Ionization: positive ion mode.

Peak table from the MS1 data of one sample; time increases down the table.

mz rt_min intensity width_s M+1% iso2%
524.519 16.01 4.7e1 7 - -
660.648 16.01 4.5e1 6 - -
581.584 16.01 3.6e1 4 - -
470.463 16.01 2.0e1 8 - -
443.332 16.01 1.8e1 5 - -
928.253 16.01 1.2e1 5 - -
724.717 16.01 1.1e1 4 - -
595.587 16.02 3.9e1 5 - -
146.981 16.02 3.7e1 5 - -
549.511 16.02 2.9e1 14 - -
686.645 16.02 2.8e1 7 - -
615.591 16.02 1.5e1 4 - -
573.384 16.02 1.3e1 4 - -
602.564 16.02 5.5e1 13 - -
646.616 16.02 5.2e1 5 - -
522.501 16.02 4.4e1 22 - -
702.689 16.02 3.9e1 16 - -
551.540 16.02 3.4e1 5 - -
587.534 16.02 2.5e1 3 - -
542.560 16.02 2.4e1 4 - -
671.624 16.02 1.6e1 5 - -
515.530 16.02 1.4e1 4 - -
736.458 16.02 1.2e1 7 - -
648.639 16.03 5.6e1 28 - -
565.547 16.03 3.9e1 9 - -
553.548 16.03 3.6e1 16 - -
600.546 16.03 3.2e1 9 - -
265.968 16.03 2.4e1 3 - -
535.489 16.03 2.3e1 4 - -
142.994 16.03 1.8e1 3 - -
731.713 16.03 1.5e1 5 - -
617.424 16.04 4.9e1 7 - -
601.414 16.04 3.8e1 2 - -
413.272 16.04 3.8e1 6 - -
605.577 16.04 3.5e1 6 - -
642.583 16.04 3.4e1 3 - -
633.407 16.04 3.2e1 5 - -
537.513 16.04 2.9e1 8 - -
584.626 16.04 2.0e1 6 - -
736.696 16.04 1.5e1 3 - -
397.294 16.05 5.6e1 8 - -
526.536 16.05 3.5e1 5 - -
672.632 16.05 3.5e1 8 - -
427.295 16.05 3.0e1 6 - -
684.644 16.05 2.6e1 11 - -
182.192 16.05 2.3e1 16 - -
541.552 16.05 1.9e1 6 - -
419.308 16.05 1.2e1 4 - -
650.658 16.06 5.8e1 20 - -
704.714 16.06 3.2e1 6 - -
672.649 16.06 3.1e1 5 - -
399.300 16.06 2.4e1 4 - -
598.634 16.06 2.0e1 5 - -
482.468 16.06 1.7e1 3 - -
927.237 16.06 1.4e1 6 - -
636.629 16.07 5.5e1 4 - -
616.578 16.07 5.1e1 15 - -
579.572 16.07 3.7e1 6 - -
293.287 16.07 3.0e1 4 - -
546.501 16.07 3.0e1 5 - -
158.968 16.07 2.3e1 5 - -
250.178 16.07 2.0e1 4 - -
338.336 16.07 2.0e1 5 - -
687.653 16.07 1.8e1 4 - -
697.629 16.07 1.5e1 3 - -
644.615 16.08 4.5e1 8 - -
593.586 16.08 4.4e1 9 - -
146.982 16.08 3.6e1 32 - -
631.593 16.08 3.4e1 10 - -
112.086 16.08 1.9e1 12 - -
529.370 16.08 1.7e1 5 - -
223.990 16.08 1.6e1 3 - -
685.661 16.08 1.5e1 6 - -
171.152 16.08 1.5e1 9 - -
674.652 16.08 4.8e1 11 - -
638.654 16.08 4.6e1 11 - -
688.679 16.08 4.1e1 4 - -
666.695 16.08 3.6e1 6 - -
686.676 16.08 3.1e1 7 - -
645.604 16.08 2.3e1 3 - -
528.554 16.08 1.9e1 8 - -
430.923 16.08 1.7e1 4 - -
703.695 16.08 1.7e1 6 - -
573.509 16.08 1.4e1 5 - -
185.116 16.08 1.2e1 8 - -
678.684 16.09 4.3e1 10 - -
103.960 16.09 2.2e1 4 - -
527.538 16.09 1.9e1 6 - -
513.522 16.09 1.8e1 4 - -
430.914 16.09 1.6e1 7 - -
170.098 16.09 1.3e1 3 - -
588.548 16.10 5.3e1 14 - -
243.892 16.10 3.1e1 4 - -
129.986 16.10 2.9e1 4 - -
539.535 16.10 2.9e1 11 - -
625.637 16.10 2.8e1 6 - -
675.642 16.10 2.7e1 7 - -
575.539 16.10 2.6e1 7 - -
694.731 16.10 2.3e1 7 - -
550.531 16.11 6.1e1 9 - -
